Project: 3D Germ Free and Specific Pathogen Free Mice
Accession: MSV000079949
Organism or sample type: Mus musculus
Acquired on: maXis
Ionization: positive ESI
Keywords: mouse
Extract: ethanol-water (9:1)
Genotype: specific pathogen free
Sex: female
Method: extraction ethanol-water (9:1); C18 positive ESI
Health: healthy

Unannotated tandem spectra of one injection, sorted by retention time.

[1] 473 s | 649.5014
#m/z	Rel. Int.
351.248	0.159
323.250	0.093
322.244	0.366
321.239	1.000
321.187	0.158
319.226	0.134
318.711	0.084
158.093	0.081
145.103	0.079
132.083	0.086

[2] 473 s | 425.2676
#m/z	Rel. Int.
425.267	1.000
368.165	0.115
324.325	0.177
321.143	0.146
315.166	0.113
261.260	0.132
242.090	0.117
227.184	0.109
155.009	0.169
120.095	0.107

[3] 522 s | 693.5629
#m/z	Rel. Int.
380.290	0.164
379.281	1.000
339.160	0.120
338.274	0.296
338.167	0.106
337.270	0.860
337.165	0.155
335.257	0.083
223.100	0.110
121.104	0.086

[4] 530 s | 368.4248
#m/z	Rel. Int.
368.422	1.000
325.328	0.169
324.326	0.577
264.268	0.130
237.102	0.111
187.102	0.097
185.163	0.111
184.075	0.326
125.002	0.100
95.082	0.097

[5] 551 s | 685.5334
#m/z	Rel. Int.
381.298	0.108
339.868	0.101
329.245	0.090
328.226	0.114
327.227	1.000
282.281	0.132
264.265	0.127
184.070	0.089
184.024	0.091
162.888	0.105

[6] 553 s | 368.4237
#m/z	Rel. Int.
368.423	1.000
324.325	0.637
282.074	0.109
267.016	0.098
212.902	0.105
207.206	0.102
184.074	0.203
158.994	0.103
135.120	0.128
119.908	0.115

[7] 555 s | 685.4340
#m/z	Rel. Int.
685.438	1.000
683.249	0.140
664.638	0.153
381.294	0.140
319.300	0.136
279.144	0.136
184.084	0.197
168.066	0.136
138.040	0.142
126.051	0.138

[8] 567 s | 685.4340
#m/z	Rel. Int.
685.434	1.000
666.637	0.141
661.789	0.057
437.180	0.057
384.132	0.062
282.277	0.070
215.126	0.062
132.103	0.059
89.102	0.068
83.047	0.059

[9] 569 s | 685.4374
#m/z	Rel. Int.
685.434	1.000
648.636	0.079
584.108	0.064
523.327	0.058
319.852	0.063
284.809	0.058
282.281	0.090
198.995	0.074
144.064	0.061
85.028	0.061

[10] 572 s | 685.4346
#m/z	Rel. Int.
685.435	1.000
670.588	0.029
667.637	0.025
665.455	0.033
311.310	0.048
282.281	0.027
273.207	0.027
250.264	0.027
217.119	0.027
162.080	0.025

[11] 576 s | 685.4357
#m/z	Rel. Int.
685.436	1.000
648.623	0.024
522.908	0.021
300.290	0.032
264.269	0.026
252.944	0.020
186.079	0.019
183.221	0.020
133.085	0.020
101.094	0.020

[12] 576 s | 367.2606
#m/z	Rel. Int.
325.332	1.000
324.327	0.828
261.150	0.586
184.076	0.965
183.187	0.517
149.046	0.561
145.064	0.698
126.051	0.500
121.100	0.621
95.026	0.517
